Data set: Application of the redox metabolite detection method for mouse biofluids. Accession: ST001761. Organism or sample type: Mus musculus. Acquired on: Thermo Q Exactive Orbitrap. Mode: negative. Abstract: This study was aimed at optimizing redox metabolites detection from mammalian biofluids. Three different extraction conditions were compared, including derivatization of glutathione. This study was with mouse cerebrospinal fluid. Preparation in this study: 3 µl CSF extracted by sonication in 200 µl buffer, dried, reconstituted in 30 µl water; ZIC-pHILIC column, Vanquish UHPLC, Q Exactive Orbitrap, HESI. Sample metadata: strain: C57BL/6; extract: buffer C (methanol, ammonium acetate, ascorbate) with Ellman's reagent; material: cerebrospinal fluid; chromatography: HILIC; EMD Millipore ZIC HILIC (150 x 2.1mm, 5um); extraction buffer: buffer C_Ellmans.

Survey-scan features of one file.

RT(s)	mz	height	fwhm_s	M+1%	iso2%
334	410.959	1.1e5	3	-	-
334	87.995	1.1e5	6	-	-
334	201.992	1.1e5	6	-	-
334	114.020	1.0e5	25	-	-
334	456.940	1.0e5	33	-	-
334	212.002	9.5e4	28	-	-
334	226.009	9.3e4	7	-	-
334	205.160	9.1e4	12	-	-
334	288.917	9.0e4	6	-	-
334	228.979	8.9e4	6	-	-
334	294.180	8.4e4	5	-	-
334	384.975	8.0e4	9	-	-
334	91.773	7.2e4	9	-	-
334	257.871	7.2e4	4	-	-
334	123.986	7.1e4	9	-	-
334	200.174	6.0e4	12	-	-
334	340.204	5.4e4	4	-	-
334	212.017	5.3e4	6	-	-
334	94.995	5.2e4	6	-	-
335	235.170	5.1e4	12	-	-
335	305.212	4.1e4	3	-	-
337	137.105	5.6e5	22	-	-
337	157.087	8.1e4	18	-	-
337	253.093	7.3e4	5	-	-
337	137.941	7.0e4	6	-	-
337	242.221	5.1e4	14	-	-
337	224.083	4.7e4	7	-	-
337	227.071	4.6e4	4	-	-
338	171.103	1.4e5	207	-	-
338	275.041	7.6e4	9	-	-
338	459.327	5.5e4	12	-	-
338	92.022	4.6e4	6	-	-
338	263.041	3.7e4	7	-	-
340	98.025	8.4e4	18	-	-
340	136.040	7.1e4	18	-	-
341	186.046	6.3e5	21	-	-
341	289.037	6.2e5	3	-	-
341	87.885	4.4e5	6	-	-
341	321.985	4.2e5	3	-	-
341	154.963	3.8e5	6	-	-
341	140.982	3.7e5	9	-	-
341	594.979	3.6e5	4	-	-
341	398.955	3.6e5	4	-	-
341	151.981	3.4e5	6	-	-
341	87.883	3.4e5	6	-	-
341	365.975	3.0e5	3	-	-
341	233.981	2.4e5	3	-	-
341	153.992	2.2e5	6	-	-
341	410.959	1.9e5	4	-	-
341	277.996	1.9e5	4	-	-
341	583.015	1.9e5	4	20	-
341	422.996	1.7e5	3	-	-
341	394.757	1.7e5	4	-	-
341	230.981	1.7e5	3	-	-
341	352.971	1.6e5	4	-	-
341	257.963	1.5e5	6	-	-
341	292.964	1.5e5	4	-	-
341	87.996	1.5e5	4	-	-
341	381.970	1.5e5	4	-	-
341	237.124	1.4e5	12	-	-
341	381.982	1.3e5	3	-	-
341	182.010	1.3e5	30	-	-
341	593.982	1.0e5	7	-	-
341	277.943	1.0e5	4	-	-
341	151.994	8.8e4	7	-	-
341	278.983	8.8e4	3	-	-
341	221.012	8.3e4	15	-	-
341	228.979	6.5e4	6	-	-
341	481.973	6.2e4	4	-	-
341	249.149	6.1e4	15	-	-
341	338.958	6.1e4	4	-	-
341	598.975	6.0e4	6	-	-
341	408.981	6.0e4	3	-	-
341	225.997	5.6e4	4	-	-
341	301.011	5.5e4	4	-	-
341	257.872	5.5e4	4	-	-
341	258.094	5.4e4	4	-	-
341	383.967	5.4e4	6	-	-
341	244.007	4.9e4	6	-	-
341	89.015	3.9e4	7	-	-
342	531.943	2.1e5	4	18	-
342	288.053	7.8e4	5	-	-
343	118.041	7.3e4	18	-	-
343	472.942	6.9e4	27	-	-
343	95.014	4.7e4	4	-	-
343	115.021	4.7e4	13	-	-
343	280.236	4.4e4	12	-	-
343	689.156	3.7e4	6	-	-
344	458.903	7.9e4	3	-	-
344	179.989	6.5e4	18	-	-
344	146.025	6.4e4	10	-	-
344	205.160	6.1e4	10	-	-
344	309.174	3.6e4	9	-	-
346	99.009	2.6e5	13	-	-
347	227.071	5.8e4	10	-	-
347	72.993	5.4e4	7	-	-
347	459.327	5.1e4	31	-	-
347	164.989	4.3e4	6	-	-
347	187.098	4.0e4	9	-	-
347	198.986	4.0e4	7	-	-
347	172.143	3.9e4	10	-	-
349	112.988	1.5e5	7	-	-
349	835.908	1.1e5	10	-	-
349	307.003	9.2e4	6	-	-
349	395.055	5.9e4	9	-	-
349	223.028	5.4e4	9	-	-
349	277.009	5.3e4	3	-	-
349	156.030	4.5e4	7	-	-
349	161.009	4.3e4	9	-	-
350	111.009	7.8e5	12	-	-
350	122.025	8.4e4	25	-	-
350	213.186	5.8e4	9	-	-
350	86.000	3.9e4	6	-	-
352	185.112	1.3e5	25	-	-
352	129.056	9.4e4	21	-	-
352	71.014	8.9e4	18	-	-
352	144.111	8.4e4	28	-	-
352	856.888	6.4e4	10	-	-
352	154.087	5.7e4	10	-	-
352	170.046	4.3e4	10	-	-
352	224.083	4.1e4	9	-	-
353	112.988	4.3e5	6	-	-
353	115.040	1.5e5	90	-	-
353	384.961	4.7e4	12	-	-
354	594.979	1.8e5	9	-	-
355	196.979	8.2e5	6	-	-
355	87.885	8.1e5	6	-	-
355	321.985	7.6e5	3	-	-
355	87.883	6.5e5	6	-	-
355	200.017	6.4e5	6	-	-
355	140.982	6.0e5	6	-	-
355	261.980	5.7e5	3	-	-
355	120.999	5.4e5	6	-	-
355	170.995	5.3e5	6	-	-
355	227.005	5.1e5	3	-	-
355	124.994	5.0e5	6	-	-
355	154.963	5.0e5	6	-	-
355	242.982	5.0e5	3	-	-
355	153.992	4.9e5	6	12	-
355	232.973	4.7e5	3	-	-
355	199.010	4.6e5	6	-	-
355	98.743	4.5e5	6	-	-
355	213.992	4.3e5	6	-	-
355	422.996	3.9e5	4	-	-
355	458.910	3.7e5	3	-	-
355	154.985	3.5e5	6	-	-
355	151.981	3.5e5	6	-	-
355	398.957	3.4e5	3	-	-
355	583.015	3.2e5	6	-	-
355	288.041	2.9e5	3	-	-
355	171.988	2.8e5	6	-	-
355	277.996	2.7e5	3	-	-
355	379.007	2.7e5	3	-	-
355	244.973	2.7e5	3	-	-
355	365.976	2.6e5	4	-	-
355	343.967	2.5e5	3	-	-
355	292.965	2.5e5	3	-	-
355	381.982	2.4e5	3	-	-
355	87.996	2.3e5	6	-	-
355	531.944	2.3e5	3	-	-
355	230.982	2.3e5	3	-	-
355	185.969	2.0e5	6	-	-
355	233.981	2.0e5	3	-	-
355	172.024	1.9e5	13	-	-
355	203.995	1.9e5	6	-	-
355	222.982	1.8e5	4	-	-
355	228.951	1.7e5	4	-	-
355	381.970	1.7e5	4	-	-
355	139.023	1.7e5	7	-	-
355	277.975	1.5e5	3	-	-
355	87.995	1.5e5	6	-	-
355	123.986	1.3e5	4	-	-
355	88.105	1.3e5	6	-	-
355	277.944	1.3e5	3	-	-
355	410.959	1.3e5	3	-	-
355	338.958	1.2e5	3	-	-
355	245.982	1.2e5	3	-	-
355	168.984	1.2e5	6	-	-
355	123.009	1.1e5	6	-	-
355	261.973	1.1e5	3	-	-
355	116.035	1.1e5	54	-	-
355	108.004	1.1e5	117	-	-
355	460.903	1.1e5	6	-	-
355	217.987	1.0e5	6	-	-
355	432.921	9.6e4	6	-	-
355	84.009	9.4e4	7	-	-
355	836.906	8.5e4	10	-	-
355	760.971	7.5e4	13	-	-
355	301.011	7.4e4	4	-	-
355	259.970	6.2e4	3	-	-
355	207.051	5.6e4	9	-	-
356	145.014	5.5e5	9	-	-
356	177.040	2.4e5	39	-	-
356	233.155	1.5e5	204	-	-
356	288.053	3.7e4	5	-	-
358	392.048	6.3e4	28	-	-
358	196.984	5.4e4	13	-	-
359	157.087	8.6e4	134	-	-
359	152.035	6.8e4	16	-	-
359	95.980	5.2e4	15	-	-
359	93.035	5.2e4	12	-	-
359	122.033	4.0e4	9	-	-
360	307.003	8.7e4	12	-	-
360	555.021	7.3e4	7	-	-
360	400.032	6.8e4	24	-	-
360	394.756	6.7e4	16	-	-
360	137.967	6.5e4	18	-	-
360	835.907	6.3e4	13	-	-
360	612.948	5.7e4	23	-	-
360	395.023	5.1e4	10	-	-
360	662.125	4.3e4	12	-	-
360	155.022	4.3e4	7	-	-
360	242.024	3.8e4	6	-	-
362	584.977	9.7e4	26	-	-
362	410.959	5.9e4	3	-	-
362	216.015	1.3e5	34	-	-
362	321.985	1.1e5	5	-	-
362	179.989	1.0e5	9	-	-
362	707.144	7.8e4	9	-	-
362	72.993	6.7e4	9	-	-
362	856.889	6.1e4	16	-	-
362	609.979	5.8e4	18	-	-
362	590.965	5.7e4	7	-	-
362	87.996	5.7e4	4	-	-
362	242.221	5.2e4	6	-	-
362	340.203	5.0e4	5	-	-
362	152.985	4.8e4	6	-	-
362	344.970	4.8e4	6	-	-
362	379.007	4.0e4	4	-	-
362	371.065	3.8e4	10	-	-
363	588.989	1.1e5	12	-	-
363	307.048	6.8e4	11	-	-
363	112.004	5.8e4	30	-	-
363	102.056	5.5e4	12	-	-
363	116.983	5.0e4	9	-	-
363	381.970	4.6e4	4	-	-
365	395.054	4.3e4	10	-	-
365	595.993	8.7e4	29	-	-
365	129.024	7.0e4	10	-	-
365	100.004	5.3e4	25	-	-
365	200.174	4.5e4	10	-	-
365	224.083	3.7e4	10	-	-
365	429.936	3.7e4	4	-	-
365	394.885	3.7e4	7	-	-
366	418.942	8.0e4	7	-	-
366	185.155	7.0e4	96	-	-
366	395.995	5.6e4	6	-	-
368	608.975	2.1e5	18	-	-
368	154.015	1.8e5	36	-	-
368	236.005	1.8e5	30	-	-
368	469.011	5.9e4	4	-	-
368	208.986	4.7e4	7	-	-
368	109.041	4.1e4	10	-	-
368	605.002	3.8e4	9	-	-
369	392.036	4.1e5	31	-	-
369	226.996	3.2e5	28	-	-
369	265.148	3.1e5	33	20	-
369	364.053	2.5e5	27	-	-
369	294.994	2.2e5	68	-	-
369	373.023	2.0e5	24	-	-
369	321.047	1.2e5	24	-	-
369	228.993	1.0e5	16	-	-
369	517.212	8.9e4	21	-	-
369	124.988	8.9e4	21	-	-
369	804.931	7.5e4	10	-	-
369	325.018	7.2e4	7	-	-
369	245.015	6.1e4	4	-	-
369	630.958	5.9e4	9	-	-
369	255.019	5.6e4	18	-	-
369	418.044	5.4e4	18	-	-
369	537.008	5.1e4	3	-	-
369	309.174	4.9e4	9	-	-
369	137.941	4.9e4	16	-	-
369	313.004	4.6e4	9	-	-
369	343.028	4.5e4	10	-	-
369	381.079	4.2e4	7	-	-
369	382.063	3.9e4	18	-	-
369	487.021	3.9e4	16	-	-
371	112.012	1.4e5	37	-	-
371	369.007	1.3e5	18	-	-
371	118.015	1.1e5	36	-	-
371	783.952	7.1e4	15	-	-
371	141.017	5.9e4	19	-	-
371	126.020	5.5e4	10	-	-
371	405.030	5.2e4	6	-	-
372	115.076	4.2e5	113	-	-
372	181.012	9.0e4	16	-	-
372	366.039	8.9e4	15	-	-
372	103.004	8.3e4	37	-	-
372	389.053	5.8e4	23	-	-
372	207.051	5.7e4	18	-	-
372	411.049	4.3e4	6	-	-
374	390.037	7.4e5	27	-	-
374	505.002	3.3e5	9	17	-
374	71.014	2.6e5	60	-	-
374	163.025	2.3e5	34	-	-
374	579.001	2.0e5	7	19	-
374	189.004	1.8e5	31	-	-
374	393.038	1.3e5	18	-	-
374	565.005	1.2e5	9	-	-
374	457.175	1.1e5	15	-	-
374	503.195	8.7e4	12	-	-
374	129.024	7.7e4	13	-	-
374	531.226	5.3e4	7	-	-
374	218.031	5.3e4	22	-	-
374	564.008	5.2e4	3	-	-
374	352.991	4.9e4	4	-	-
374	425.003	4.9e4	9	-	-
374	372.027	4.9e4	27	-	-
374	754.973	4.7e4	6	-	-
374	362.042	4.4e4	17	-	-
374	558.022	3.9e4	6	-	-
374	560.990	3.6e4	12	-	-
374	582.973	3.6e4	12	-	-
375	386.973	3.9e5	9	16	-
375	390.049	1.9e5	16	-	-
375	408.047	1.7e5	13	-	-
375	355.053	9.1e4	14	-	-
375	595.979	3.9e4	6	-	-
375	409.043	7.9e5	20	11	-
375	174.013	4.0e5	24	-	-
375	234.034	2.9e5	18	19	-
375	752.976	2.3e5	6	-	-
375	782.950	2.2e5	12	-	-
375	291.036	1.9e5	10	-	-
375	415.009	1.4e5	5	-	-
375	760.969	1.4e5	15	-	-
375	363.038	1.2e5	15	-	-
375	133.014	1.2e5	21	-	-
375	175.013	1.0e5	13	-	-
375	122.007	9.8e4	9	-	-
375	103.040	9.8e4	10	-	-
375	169.018	9.3e4	6	-	-
375	170.046	9.0e4	15	-	-
375	330.047	8.2e4	4	-	-
375	321.985	8.1e4	4	-	-
375	363.996	7.4e4	6	-	-
375	91.249	7.2e4	9	-	-
375	257.995	6.4e4	7	-	-
375	267.233	6.4e4	10	-	-
375	136.040	6.3e4	125	-	-
375	342.984	6.3e4	9	-	-
375	255.012	6.0e4	7	-	-
375	139.023	5.6e4	18	-	-
375	227.072	5.5e4	7	-	-
375	277.943	5.5e4	6	-	-
375	383.968	5.5e4	28	-	-
375	406.993	5.3e4	4	-	-
375	381.982	4.9e4	6	-	-
375	292.964	4.6e4	10	-	-
375	352.971	4.5e4	6	-	-
375	422.996	4.4e4	10	-	-
375	337.041	3.8e4	6	-	-
375	239.202	3.7e4	13	-	-
375	287.004	3.6e4	6	-	-
377	150.002	7.7e5	9	7	-
377	254.015	7.5e5	25	-	-
377	167.005	6.1e5	10	-	-
377	197.031	5.5e5	9	11	-
377	774.965	4.9e5	7	33	-
377	142.015	4.1e5	9	-	-
377	120.999	4.1e5	9	-	-
377	744.989	2.9e5	6	-	-
377	571.016	2.6e5	4	26	-
377	350.993	1.9e5	8	-	-
377	181.992	1.8e5	12	-	-
377	730.992	1.7e5	6	-	-
377	248.021	1.6e5	6	-	-
377	557.019	1.3e5	10	-	-
377	123.015	1.2e5	10	-	-
377	351.959	1.1e5	8	-	-
377	200.020	1.0e5	18	-	-
377	368.982	9.0e4	7	-	-
377	111.020	7.7e4	6	-	-
377	320.062	7.7e4	4	-	-
377	372.971	7.4e4	9	-	-
377	134.049	7.1e4	6	-	-
377	553.004	6.7e4	6	-	-
377	156.030	6.7e4	12	-	-
377	261.010	6.5e4	6	-	-
377	302.052	6.3e4	5	-	-
377	400.970	4.1e4	3	-	-
377	224.083	3.7e4	4	-	-
377	147.066	3.6e4	6	-	-
377	600.983	3.6e4	9	-	-
378	244.007	5.9e5	5	15	4
378	287.997	1.6e5	6	-	-
378	240.012	8.3e4	8	-	-
378	353.009	3.4e5	7	10	-
378	214.010	1.7e5	7	-	-
378	307.003	1.6e5	8	-	-
378	140.035	1.2e5	22	-	-
378	168.984	1.1e5	7	-	-
378	129.056	8.4e4	134	-	-
378	381.031	7.4e4	20	-	-
378	198.971	7.2e4	9	-	-
378	137.025	5.9e4	6	-	-
378	293.997	5.5e4	22	-	-
378	285.034	4.7e4	6	-	-
378	352.955	4.7e4	4	-	-
